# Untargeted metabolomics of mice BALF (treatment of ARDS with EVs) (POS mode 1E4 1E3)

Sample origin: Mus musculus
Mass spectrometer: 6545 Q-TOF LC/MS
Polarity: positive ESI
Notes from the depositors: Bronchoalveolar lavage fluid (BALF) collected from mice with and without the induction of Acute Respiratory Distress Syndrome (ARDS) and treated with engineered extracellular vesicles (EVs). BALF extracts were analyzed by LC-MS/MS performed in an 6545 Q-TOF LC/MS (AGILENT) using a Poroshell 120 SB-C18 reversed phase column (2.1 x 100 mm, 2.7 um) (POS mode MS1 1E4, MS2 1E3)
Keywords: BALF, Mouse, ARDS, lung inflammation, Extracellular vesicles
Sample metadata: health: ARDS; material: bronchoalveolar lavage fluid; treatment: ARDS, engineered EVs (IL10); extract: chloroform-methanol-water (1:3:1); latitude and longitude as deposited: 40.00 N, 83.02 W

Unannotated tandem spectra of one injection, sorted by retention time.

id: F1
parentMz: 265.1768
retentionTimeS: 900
mass: [265.1747,177.1083,199.1209,233.9888,87.0422,247.1301,221.1368,209.0790,232.9701,189.1134,229.2036,246.9619,249.0277,93.9221]
I: [100.0,10.2,8.3,5.9,5.8,4.3,3.7,3.4,2.8,2.1,2.0,1.5,1.0,0.9]

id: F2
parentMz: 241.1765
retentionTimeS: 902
mass: [241.1764,183.1347,81.0311,139.0722,168.1114,208.9800,208.9426,153.0851,110.0543,223.2015,139.1058]
I: [100.0,13.1,11.9,8.8,2.8,1.9,1.2,1.0,0.9,0.9,0.5]

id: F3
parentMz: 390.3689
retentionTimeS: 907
mass: [390.3687,262.9154,358.1631,344.9662,340.1745,358.9135,331.1848,292.1568,372.1183,358.2584,359.0218,376.8779,59.9947,375.2205,371.8624,215.2031,326.9097,339.8525]
I: [100.0,2.3,2.3,2.0,1.8,1.7,1.5,1.5,1.4,1.2,1.1,1.1,1.0,0.9,0.7,0.7,0.7,0.7]

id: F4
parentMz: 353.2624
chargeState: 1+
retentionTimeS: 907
mass: [353.2646,97.0617,203.0408,240.1956,300.9531,247.1464,60.0781,163.1073,274.0887,145.1060,257.0270,105.0658,221.1538,263.1970,262.8830,262.9055,293.2062,282.9227]
I: [100.0,40.6,35.1,34.1,26.7,21.9,21.7,20.1,20.0,18.3,18.1,17.0,17.0,16.6,16.3,15.9,15.8,15.8]

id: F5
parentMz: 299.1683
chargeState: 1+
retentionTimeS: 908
mass: [211.0860,183.0895,210.0752,253.1327,271.1426,228.0809,161.1296,93.0655,254.2276,253.1941]
I: [100.0,38.1,18.6,6.7,4.1,4.0,3.0,2.8,2.6,2.6]

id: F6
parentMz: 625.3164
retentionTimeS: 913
mass: [625.3172,621.4229,623.0087,563.3845,571.4566,437.2474,623.4970,350.7088,621.5262,580.6282,593.0909,554.6182,593.7505,592.9791,406.2990,370.3846,89.0605,481.2411]
I: [100.0,4.3,4.1,4.0,3.0,1.9,1.6,1.6,1.5,1.5,1.4,1.4,1.4,1.2,1.1,1.0,0.9,0.9]

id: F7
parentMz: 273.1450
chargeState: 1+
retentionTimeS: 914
mass: [215.1785,213.9207,273.1459,222.9201,139.1163,242.9748,222.9428,193.9584,192.9344,196.0738,86.0937,208.8813,84.9560,240.9514,213.9737,139.1591]
I: [100.0,83.3,83.0,70.8,66.7,55.7,52.6,42.3,18.8,18.6,16.2,11.6,8.1,5.0,3.8,2.8]

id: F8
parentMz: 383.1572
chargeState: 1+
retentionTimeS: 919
mass: [351.1288,319.1177,135.1187,83.0868,57.0663,303.1201,205.1191,288.0034,135.0790,133.0829,255.1217,337.1240,305.1936,337.0589,351.2165,156.0654,225.0052,301.1648]
I: [100.0,32.5,17.3,16.2,15.9,15.8,13.7,11.8,10.9,10.8,10.5,10.2,10.2,9.6,9.5,8.8,8.5,8.3]

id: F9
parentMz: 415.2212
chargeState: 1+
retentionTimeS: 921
mass: [295.1941,351.1283,119.0840,369.3838,370.3842,357.1479,369.1373,356.8484,135.0784,297.1564,151.0700,350.9489,379.3143,359.9777,368.3805,369.2250,214.2501,214.9184]
I: [100.0,45.4,26.8,25.4,10.1,6.0,5.9,5.8,4.8,4.5,3.8,3.6,3.4,3.4,3.3,3.2,3.2,2.8]

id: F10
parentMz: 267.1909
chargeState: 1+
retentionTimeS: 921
mass: [216.9343,81.0695,69.0331,184.0692,119.0847,170.9584,216.9763,188.9664,80.9480,249.1638,86.0947,109.1001,234.7504,249.9292,250.1648,249.1984,81.1002,217.0014]
I: [100.0,95.1,79.3,57.0,55.6,45.9,40.2,36.8,36.2,31.9,23.4,22.5,12.8,7.9,7.5,7.0,6.0,4.8]

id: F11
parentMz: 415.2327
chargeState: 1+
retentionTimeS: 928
mass: [295.1945,351.1283,119.0851,415.2351,93.0560,357.1455,369.2789,369.2280,257.0685,369.3782,272.2381,97.1049,120.0905,127.0348,370.1452,326.7148,370.3927,351.2183]
I: [100.0,58.3,13.1,11.4,7.5,6.4,5.9,5.5,5.1,4.6,4.6,3.7,3.7,3.5,3.4,3.1,3.0,2.8]

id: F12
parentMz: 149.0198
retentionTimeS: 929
mass: [116.9856,84.9594,149.0196,121.0055]
I: [100.0,40.8,17.8,8.1]

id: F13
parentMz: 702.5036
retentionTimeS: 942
mass: [702.5059,335.1239,700.7164,336.1356,254.1413,389.1817,679.6661,685.9183,473.2578,337.7686,383.1106,349.1736,335.2184]
I: [100.0,69.2,6.3,4.2,2.9,2.3,2.2,1.9,1.7,1.7,1.7,1.5,1.4]

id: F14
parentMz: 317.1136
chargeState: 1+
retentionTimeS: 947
mass: [70.0745,74.0972,227.1308,147.1160,252.9378,95.0834,83.0828,215.1385,317.1167,55.0559,187.1121,196.9316,82.9439,300.1917,266.8993,281.1458,266.9577,233.9631]
I: [100.0,63.2,54.2,53.1,52.6,51.0,50.3,49.7,47.1,39.6,37.9,34.8,34.1,31.5,31.0,25.8,22.1,18.3]

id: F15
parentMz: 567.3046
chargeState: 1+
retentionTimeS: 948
mass: [301.1396,289.1530,80.0476,213.1189,185.1125,89.0570,485.3133,255.1852,67.0151,233.0875,390.9645,281.1709,351.3368,181.0808,245.7216,177.1081]
I: [100.0,66.7,10.3,7.2,6.6,5.5,5.5,5.4,4.9,4.5,4.4,3.5,3.5,3.2,3.0,2.2]

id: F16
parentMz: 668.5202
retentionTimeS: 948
mass: [668.5195,301.1409,302.1398,390.3739,641.8740,541.2144,389.2255,638.9331,430.2486,391.1859,650.2672,649.7203,648.8447,637.0831,622.2182,391.7431,592.5518]
I: [100.0,29.3,6.5,4.2,3.1,2.2,2.0,2.0,1.7,1.4,1.4,1.2,0.9,0.8,0.7,0.7,0.6]

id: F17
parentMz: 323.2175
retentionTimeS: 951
mass: [323.2179,291.1904,290.9229,307.0995,290.9562,276.9748,292.1940,279.1584,183.1220,287.1775,291.1056,305.1457,287.2644,165.0880,181.1186,265.2592,291.7021,321.3167]
I: [100.0,18.3,4.4,4.2,3.3,3.1,2.9,2.8,2.5,2.3,2.3,2.0,2.0,1.6,1.4,1.2,1.1,0.8]

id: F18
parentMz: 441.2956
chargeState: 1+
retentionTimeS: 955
mass: [441.2953,393.0146,184.2051,423.4254,214.2540,246.1544,171.0028,388.9156,230.2437,367.3002,114.0116,80.0477,142.0401,111.1178,202.2138,121.1001,362.8338,409.3110]
I: [100.0,19.0,17.0,15.6,10.4,10.2,7.9,7.5,7.3,7.3,6.8,6.5,6.5,6.5,6.4,6.4,6.3,6.1]

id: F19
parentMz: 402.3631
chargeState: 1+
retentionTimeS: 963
mass: [283.2614,402.3611,119.0518,384.3630,251.1252,83.0863,133.0666,169.0146,385.2373,126.0931,399.3614,306.2307,234.9986,203.1445,284.2596,370.1630,352.2084,76.0213]
I: [100.0,32.1,12.3,10.2,5.2,3.8,3.0,2.9,2.7,2.7,2.6,2.5,2.5,2.5,2.5,2.3,2.3,2.2]

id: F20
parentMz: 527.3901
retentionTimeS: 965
mass: [527.3896,341.2984,495.9485,523.4926,495.1692,503.9774,511.9637,494.8819,249.1765,496.9246,495.2768,436.0702,192.8932,478.3240,495.8568,255.1483,399.2419,184.0820]
I: [100.0,3.3,2.3,2.3,2.0,1.6,1.3,1.3,1.1,1.1,1.1,1.0,1.0,0.9,0.8,0.7,0.7,0.7]

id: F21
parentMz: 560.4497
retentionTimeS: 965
mass: [560.4504,543.4235,399.3031,371.2750,544.4224,545.4709,525.4144,210.1432,555.3615,539.3080,461.2665,282.1675,74.0950,141.0882,528.3218,512.8248,319.2264,544.1459]
I: [100.0,95.3,17.2,15.9,12.7,9.0,7.2,6.9,5.9,5.3,3.8,3.7,3.5,3.1,2.8,2.6,2.6,2.4]

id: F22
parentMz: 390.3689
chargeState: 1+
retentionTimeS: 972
mass: [390.3653,357.0910,151.1051,282.0451,326.2078,340.9142,70.0714,354.3191,280.0525,340.2230,284.1662,133.0850,148.0710,269.1455,150.0423,359.1144,374.1022,312.9633]
I: [100.0,26.1,22.8,18.7,18.6,17.4,16.8,14.7,14.2,13.7,12.8,12.7,12.5,12.0,11.6,10.0,9.6,9.5]

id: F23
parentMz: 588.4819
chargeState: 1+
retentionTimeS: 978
mass: [87.0422,191.0938,543.3546,89.0581,501.0233,243.0987,556.2656,254.1391,246.0488,364.2643,289.0610,275.1495,301.2013,503.2992,258.9926,225.1049,473.8517,233.0777]
I: [100.0,99.6,74.1,68.7,66.1,61.7,55.1,47.5,47.1,41.8,41.2,39.2,38.5,36.5,35.9,29.3,28.1,26.9]

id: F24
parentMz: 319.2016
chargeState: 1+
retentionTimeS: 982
mass: [256.9943,226.9871,257.2191,195.0979,287.0060,85.1030,190.9648,301.1979,238.2262,260.1734,123.1133,271.2829,153.0178,240.9378,222.9664,122.0552,217.1551,255.2422]
I: [100.0,60.5,50.5,32.1,28.1,26.2,24.8,24.7,17.2,16.7,15.6,15.1,14.4,13.5,13.2,12.7,10.7,8.5]

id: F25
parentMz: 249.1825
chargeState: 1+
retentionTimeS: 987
mass: [249.1840,154.9151,170.9322,95.0843,57.0684,185.9585,216.9073,193.1209,128.9442,172.9123,184.8982,231.1024,169.8819,199.8747,170.9802,154.9696]
I: [100.0,58.0,51.0,46.2,31.8,30.6,22.4,21.5,18.4,9.5,9.2,8.3,3.7,3.5,3.5,3.2]

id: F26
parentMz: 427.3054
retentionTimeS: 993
mass: [427.3049,395.4055,339.3408,409.3829,185.1665,315.1733,409.1904,376.9070,113.0772,353.3171,99.0600,395.1179,177.1105,339.8410,227.2237]
I: [100.0,26.0,10.8,3.7,3.0,2.9,2.5,2.4,2.0,1.8,1.8,1.8,1.7,1.6,1.3]

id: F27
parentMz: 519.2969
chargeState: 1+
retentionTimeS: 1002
mass: [447.3424,483.3188,519.2962,375.1731,496.3222,218.0951,159.0624,296.1461,438.9709,472.3184,429.3358,266.9897,108.0815,86.0956,149.1320,90.9750,406.9435,192.1812]
I: [100.0,27.0,10.6,8.4,8.1,7.5,6.8,6.6,6.4,5.9,5.0,5.0,4.9,4.9,4.9,4.7,4.7,4.6]

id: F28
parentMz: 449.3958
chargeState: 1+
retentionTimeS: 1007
mass: [236.1978,449.4019,85.1010,321.2519,387.3265,135.0796,325.2354,158.1823,185.1066,124.9991,250.2008,373.4192,68.9758,142.1637,417.2603,156.1771]
I: [100.0,9.8,7.7,4.8,4.2,3.3,2.9,2.8,2.8,2.7,2.4,2.2,2.1,2.1,2.1,2.1]

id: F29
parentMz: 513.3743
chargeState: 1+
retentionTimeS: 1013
mass: [89.0597,513.3762,99.1149,196.0861,98.9837,80.9481,197.0780,371.2713,315.2634,242.2471,496.3831,319.0742,383.1349,437.2321,184.0726,213.0883,457.2798,377.2109]
I: [100.0,52.0,48.2,44.3,42.9,42.2,34.4,27.3,24.4,22.4,21.8,19.9,16.3,15.3,14.5,13.3,9.2,8.3]

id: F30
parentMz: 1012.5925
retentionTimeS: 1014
mass: [1012.5915,675.2630,1001.9499,676.2683,281.0565,966.7253,359.0159,360.3202,1004.3167,365.2645]
I: [100.0,20.7,2.5,2.5,1.5,1.4,1.4,0.8,0.7,0.6]

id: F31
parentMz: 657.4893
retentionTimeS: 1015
mass: [657.4901,515.3961,639.4850,371.2773,497.3845,513.3748,608.9329,641.6516,495.3651,641.9327,372.2775,369.2575,109.0965,361.3166,625.4088,647.8172,577.7874,322.3188]
I: [100.0,17.3,13.2,7.7,6.4,6.3,5.4,5.2,5.2,5.0,4.0,3.8,3.5,3.0,3.0,1.7,1.7,1.6]

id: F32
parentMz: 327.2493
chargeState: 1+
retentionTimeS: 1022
mass: [327.2491,89.0594,309.2369,86.1051,131.0203,83.0826,219.2119,90.0595,283.0519,235.1286,295.0224,171.9427,276.8906,69.0645]
I: [100.0,15.5,14.2,13.1,11.1,6.9,6.5,5.0,4.4,3.0,3.0,2.6,2.5,0.9]

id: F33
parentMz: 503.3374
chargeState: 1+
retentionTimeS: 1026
mass: [133.1007,134.1042,171.1010,189.1128,149.0958,111.0794,150.0990,85.0640,172.1035,190.1171,127.0752,153.0888,69.0678,154.0940,87.0813,123.0789,129.0928,100.0839]
I: [100.0,32.1,26.1,22.1,19.7,15.5,12.5,12.0,11.0,10.1,7.9,6.0,5.0,4.8,4.6,4.2,4.1,4.1]

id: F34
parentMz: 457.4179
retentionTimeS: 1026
mass: [457.4174,102.1280,425.8459,424.9518,441.8563,439.4221]
I: [100.0,2.1,1.8,1.3,1.2,1.2]

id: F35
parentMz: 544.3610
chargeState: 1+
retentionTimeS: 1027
mass: [60.0803,184.0721,133.1028,171.1002,149.0955,189.1102,83.0871,133.0857,179.0694,425.2327,265.1772,81.0679,204.9549,135.0785,115.0742,60.0557,153.0894,233.0668]
I: [100.0,21.4,20.1,11.1,8.1,6.8,5.3,4.7,4.5,3.6,3.3,3.2,3.2,3.1,3.0,3.0,3.0,2.9]

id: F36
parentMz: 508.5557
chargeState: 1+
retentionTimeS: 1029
mass: [508.5559,60.0785,211.2153,89.0579,372.1715,186.2176,84.0771,85.1003,119.0146,361.1796]
I: [100.0,1.5,1.3,1.3,1.1,1.1,0.9,0.7,0.6,0.6]

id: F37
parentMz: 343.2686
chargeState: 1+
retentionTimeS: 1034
mass: [279.2145,311.1629,130.1571,309.1507,343.2686,280.2131,131.1523,240.2319,57.0699,315.2297]
I: [100.0,11.2,10.4,8.3,5.4,4.6,3.8,3.5,3.4,2.2]

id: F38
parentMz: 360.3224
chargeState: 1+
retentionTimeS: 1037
mass: [360.3270,296.2010,113.0961,259.0390,278.1992,329.0238]
I: [100.0,37.3,17.1,13.9,12.6,7.3]

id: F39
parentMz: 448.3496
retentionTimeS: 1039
mass: [448.3492,108.0805,71.0833,290.1815,432.4969,308.1942,85.0988,149.0235,289.1795,90.9767,341.3532,99.1127,146.8425,57.0707,167.0305,432.7181,385.1154,307.1860]
I: [100.0,47.6,5.8,4.6,4.4,4.0,3.4,3.1,3.0,2.9,2.7,2.6,2.4,2.3,2.2,2.2,2.1,2.0]

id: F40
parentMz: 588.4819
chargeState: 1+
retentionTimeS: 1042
mass: [133.0832,252.1490,168.1386,215.9430,283.0612,57.0677,460.2578,520.3730,414.2534,403.9701,543.3871,461.2512,59.0474,543.3569,478.3219,337.2005,427.3098,279.2144]
I: [100.0,58.1,52.8,52.8,50.4,49.6,47.5,45.0,43.1,42.6,40.0,39.6,38.4,28.7,27.1,26.6,26.1,25.0]

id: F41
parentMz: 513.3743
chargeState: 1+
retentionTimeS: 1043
mass: [89.0574,513.3771,133.0821,221.1389,459.2137,327.1993,307.2590,240.0949,328.2043,435.2802,481.3756,481.4559,443.4010,134.0860,160.0856,240.2343,495.3799,115.0534]
I: [100.0,92.3,57.0,52.6,40.4,40.1,39.7,32.6,31.4,24.4,22.6,18.2,15.8,15.1,13.1,13.0,12.7,12.1]

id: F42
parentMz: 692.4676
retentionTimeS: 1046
mass: [692.4675,446.3517,687.0018,446.8022,660.1910,382.2617,193.1111,352.2453,446.4211,675.4092]
I: [100.0,2.7,2.0,1.7,1.6,1.1,1.0,0.9,0.5,0.5]

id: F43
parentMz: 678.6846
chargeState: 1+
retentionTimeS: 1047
mass: [341.3516,184.0728,342.3559,57.0702,130.1596]
I: [100.0,6.3,4.0,3.9,2.1]

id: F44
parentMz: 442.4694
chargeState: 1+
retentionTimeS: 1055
mass: [397.4135,299.2732,186.2210,424.4326,281.2676,85.1017,90.9755,60.0737,57.0664,97.0466,127.0925,102.1265,97.0998,411.3228,398.4158]
I: [100.0,7.2,7.2,5.5,4.8,4.2,3.7,3.4,3.3,3.2,2.8,2.4,2.3,2.1,2.0]

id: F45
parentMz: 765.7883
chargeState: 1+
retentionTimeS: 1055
mass: [369.3834,397.4133,130.1586,370.3846]
I: [100.0,15.9,12.5,2.6]

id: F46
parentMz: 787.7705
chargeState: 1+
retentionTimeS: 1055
mass: [391.3648,419.3949,341.3527,89.0583,184.0732]
I: [100.0,70.2,14.1,3.2,2.8]

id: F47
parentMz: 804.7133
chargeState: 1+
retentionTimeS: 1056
mass: [221.1738,250.1772,81.0172,419.3982,266.1740,362.2994,150.0879,248.1628,206.1525,178.1202,136.0749,179.1284,94.0290,407.3481,294.1667,108.0441,134.0867,222.1797]
I: [100.0,93.5,42.4,21.3,18.8,18.8,11.3,8.3,8.0,7.2,6.4,4.9,4.9,4.9,4.1,4.0,3.9,3.9]

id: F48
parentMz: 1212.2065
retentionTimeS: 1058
mass: [1212.2047,815.7990,816.7947,419.3974,873.9078,1056.0713,818.9963]
I: [100.0,55.8,2.7,2.5,2.3,1.2,1.1]

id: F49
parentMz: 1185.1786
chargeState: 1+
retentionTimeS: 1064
mass: [419.3953,391.3641,420.4009,392.3643,531.3026,646.9105,788.6296,410.7344,159.1156,201.1224,787.7759]
I: [100.0,41.3,39.5,17.1,4.8,3.3,2.9,2.8,2.2,2.2,2.0]

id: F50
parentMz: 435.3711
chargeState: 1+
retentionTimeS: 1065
mass: [216.1790,339.1970,60.0810,373.1952,403.1664,390.2723,265.2542,385.3121,309.1656,133.0986,83.0840,295.2247,339.1161,184.0717,267.1588,417.1250,401.3010,382.4036]
I: [100.0,94.7,93.9,82.4,70.3,68.8,60.0,57.8,56.5,53.6,50.8,48.5,46.1,35.8,29.5,29.3,24.5,24.2]

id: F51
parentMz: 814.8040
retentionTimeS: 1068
mass: [814.8047,419.3960,691.3438,418.4010,369.3818,419.4966,711.7521,420.1448,691.4578,805.5936]
I: [100.0,80.6,6.5,5.5,3.0,2.4,2.4,2.0,1.9,1.7]

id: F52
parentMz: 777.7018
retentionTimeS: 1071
mass: [777.7026,419.3952,381.2948,617.3970,775.3838,776.1780,761.4072,424.2533,708.2610,762.3729,768.5026,761.5674,617.5064,382.2958,558.3317,761.5007,446.1097]
I: [100.0,16.4,9.8,4.7,4.6,4.6,4.6,4.5,2.1,1.2,1.1,0.9,0.8,0.8,0.7,0.7,0.6]

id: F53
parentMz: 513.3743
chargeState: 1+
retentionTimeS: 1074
mass: [481.3658,513.3714,467.3516,86.0988,238.1428,399.2074,453.3339,296.1168,281.1224,224.1637,257.1112,127.0045,449.1283,89.0566,259.9064,156.1367,459.3040,481.3234]
I: [100.0,20.8,19.5,11.1,10.5,10.3,9.0,8.8,7.1,6.7,6.6,5.6,5.5,5.3,5.2,5.0,4.9,4.3]

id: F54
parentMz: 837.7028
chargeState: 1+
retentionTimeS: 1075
mass: [469.3264,391.3658,81.0318,419.3936,83.0486,55.0551,219.1369,79.0536,766.0702,441.2932,237.1427,699.9720,95.0853,791.6755,133.0651,423.4276,649.3802,452.3240]
I: [100.0,12.7,12.6,5.9,5.1,4.9,4.8,4.7,4.6,4.3,4.2,3.9,3.8,3.7,3.6,3.5,3.4,2.9]

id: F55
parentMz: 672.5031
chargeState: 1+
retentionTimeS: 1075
mass: [141.0900,371.2759,57.0323,497.3788,113.0974,511.3593,57.0681,661.6415,338.6963,133.1010,401.2504,656.8635,648.9271,127.0731,177.0500,163.0749,107.0471,351.1915]
I: [100.0,26.5,23.2,11.7,11.7,11.6,7.7,5.8,5.6,4.6,4.5,3.5,3.4,3.4,3.2,2.8,2.7,2.7]

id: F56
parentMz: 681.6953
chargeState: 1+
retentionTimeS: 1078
mass: [369.3827,313.3193,370.3866,293.1764,264.1686,130.1559,314.3291,107.0842,226.1708,580.3333,81.0338,135.0787,97.0632,185.1211,99.0763,126.0615,372.8406,267.2328]
I: [100.0,67.6,13.5,4.4,4.1,3.6,3.4,3.2,2.5,2.5,2.5,2.5,2.5,2.4,2.4,2.4,2.3,2.0]

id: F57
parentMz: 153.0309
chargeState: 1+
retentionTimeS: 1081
mass: [88.9530,105.0093,89.0176,135.0205,121.0033,90.9913,122.9655,84.9596,107.0052,134.9378,125.0563,121.0434,84.9925,102.9956,107.0249,59.0082,96.8955,102.9427]
I: [100.0,71.4,57.1,39.2,34.9,32.3,22.9,22.5,16.3,8.5,7.6,7.3,7.3,7.1,7.1,7.0,5.9,5.7]

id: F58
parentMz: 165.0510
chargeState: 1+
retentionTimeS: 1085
mass: [117.0290,103.0121,88.9684,56.9421,100.9310,86.9532,132.9033,84.9602,133.0251,108.9350,68.9791,119.0075,116.0283,88.9137,134.0196,147.0031,101.0083,118.9197]
I: [100.0,98.1,78.8,64.1,41.0,31.0,26.5,25.1,22.3,20.3,19.3,12.7,12.5,10.1,9.5,8.8,7.9,6.6]

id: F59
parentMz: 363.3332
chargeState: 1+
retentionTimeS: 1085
mass: [363.3332,292.8604,297.8383,312.9183,89.0573,84.9593,220.8733,344.9024,340.2681,306.1266,298.0335,241.1191,218.9589,292.1602,251.0916,267.1589,280.8299,218.9357]
I: [100.0,16.3,15.3,15.2,13.8,13.7,13.4,12.6,11.9,11.5,11.5,11.0,9.9,9.7,9.0,8.7,8.6,8.4]

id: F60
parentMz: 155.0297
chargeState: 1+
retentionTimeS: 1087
mass: [95.0077,76.9975,90.9023,92.9922,64.9971,62.9812,75.0017,123.0047,122.9286,90.9792,86.9510,58.9528,81.0686,124.9635,107.0296,79.0145,102.9964]
I: [100.0,29.3,24.8,21.4,11.3,9.3,6.8,6.8,6.5,6.0,5.6,4.0,3.1,2.6,2.3,2.2,2.1]

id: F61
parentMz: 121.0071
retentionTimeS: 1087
mass: [121.0063,88.9515,91.0324,93.0126,90.9933,104.9334,92.9038,72.9333,111.9720,93.0417,89.0170,92.9814,91.0613]
I: [100.0,39.4,21.6,20.5,6.7,3.7,3.2,3.1,2.2,1.3,1.1,0.8,0.8]

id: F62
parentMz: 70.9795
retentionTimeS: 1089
mass: [70.9798,68.9807]
I: [100.0,4.3]

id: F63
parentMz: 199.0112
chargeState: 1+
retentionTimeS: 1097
mass: [84.9586,166.9574,150.9994,150.9654,135.0200,166.9916,120.9907,166.9383,180.9769,124.9379,104.9559,134.9652,136.9827,58.0642,88.9503,157.9408,160.9089,114.9593]
I: [100.0,57.2,55.3,47.6,26.4,25.0,23.3,21.7,21.3,21.3,19.2,18.4,16.6,16.4,15.3,15.3,14.1,13.5]

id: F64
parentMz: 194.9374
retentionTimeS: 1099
mass: [194.9341,162.9893,84.9598,177.0313,169.9423,130.9643,162.9604,121.0263,163.0242,162.9337,110.0786,165.8174,180.0305,169.9836]
I: [100.0,29.4,21.5,17.3,16.4,15.0,14.8,13.4,7.9,3.9,3.4,2.3,0.8,0.7]

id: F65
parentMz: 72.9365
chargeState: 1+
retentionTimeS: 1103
mass: [72.9362,56.1447,56.1525]
I: [100.0,7.5,1.8]

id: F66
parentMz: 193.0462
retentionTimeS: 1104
mass: [193.0452,161.0173,146.9778,160.9786,175.0319,142.9825,174.9981,161.0498,151.0749,146.9404,174.9536,165.0341,164.9360,179.0249,156.9504,157.0284,190.9386,84.9592]
I: [100.0,93.8,29.1,27.0,14.7,12.2,11.9,10.4,7.3,7.1,6.1,5.5,5.3,4.3,4.0,3.0,2.8,2.6]

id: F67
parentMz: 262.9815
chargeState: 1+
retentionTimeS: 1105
mass: [156.8878,84.9603,186.8972,212.9409,154.9528,198.9315,244.9487,196.9500,182.9346,230.8921,180.9704,214.9588,55.9342,244.9685,182.9715,112.9006,226.9026,230.9594]
I: [100.0,79.5,67.7,41.2,29.6,27.6,25.5,25.4,23.1,22.7,21.3,19.6,18.4,17.7,16.2,15.1,14.3,14.2]

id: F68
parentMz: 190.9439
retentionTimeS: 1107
mass: [190.9429,144.9790,156.9567,84.9590,145.9739,162.9065,134.9414,88.9646,103.0101,145.0104,172.9757,111.9411,156.9904,157.0085,145.0328]
I: [100.0,12.7,12.2,12.1,7.6,6.8,6.2,5.2,4.7,4.0,3.0,2.3,1.1,0.8,0.7]

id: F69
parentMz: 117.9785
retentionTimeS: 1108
mass: [84.9597,85.9626,102.9476,87.9593,108.9598,101.9616,88.0036,89.9288,61.9495,89.9945,55.9339,88.9319,72.0804,55.0523]
I: [100.0,97.1,21.4,17.4,11.1,11.1,9.6,8.8,7.9,5.6,3.9,3.2,3.0,2.6]

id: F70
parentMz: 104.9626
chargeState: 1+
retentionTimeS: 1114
mass: [72.9363,60.9860,75.0003,61.9976,73.0842,84.9591,100.9444,66.9842,86.9497,76.9295,76.9981,58.9421,81.9602,73.0956,77.9420,74.9291,99.9743,59.0066]
I: [100.0,92.3,60.1,39.3,34.6,33.7,32.8,31.6,30.5,29.4,29.1,18.0,16.9,16.1,12.9,12.0,7.1,5.2]

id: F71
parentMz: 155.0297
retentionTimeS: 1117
mass: [123.0022,155.0285,122.9302,95.0078,137.0286,60.9846,126.9088]
I: [100.0,57.3,12.9,6.3,4.0,3.9,2.3]

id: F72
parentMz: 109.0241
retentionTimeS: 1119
mass: [109.0243,79.0128,76.9274,107.0061,76.9968,88.9636,59.0064,84.9576,80.9463,101.0049,92.9889]
I: [100.0,42.6,13.1,9.2,5.1,4.8,4.8,2.8,2.2,1.2,0.9]

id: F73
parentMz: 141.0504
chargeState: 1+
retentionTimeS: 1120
mass: [79.0132,109.0242,76.9261,76.9982,78.9640,95.0067,78.9822,118.9201,122.9476,108.9796,115.0502,117.0581,80.9921,121.9710,125.9753,94.9551,95.9679,107.0049]
I: [100.0,32.2,17.7,14.6,13.4,8.6,7.9,7.8,7.4,6.2,5.2,4.9,4.3,4.2,3.8,3.5,3.5,3.2]

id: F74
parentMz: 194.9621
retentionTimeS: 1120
mass: [194.9583,177.0305,84.9597,162.9901,185.9495,162.9529,120.9644,163.0106,176.9672,80.9491,130.9617,176.9487,150.9562,167.0013,162.9349,136.0447,177.8731,164.9746]
I: [100.0,47.8,31.7,21.8,15.4,12.8,11.5,8.5,8.1,6.9,6.9,5.1,5.1,4.6,3.3,3.2,2.8,2.4]
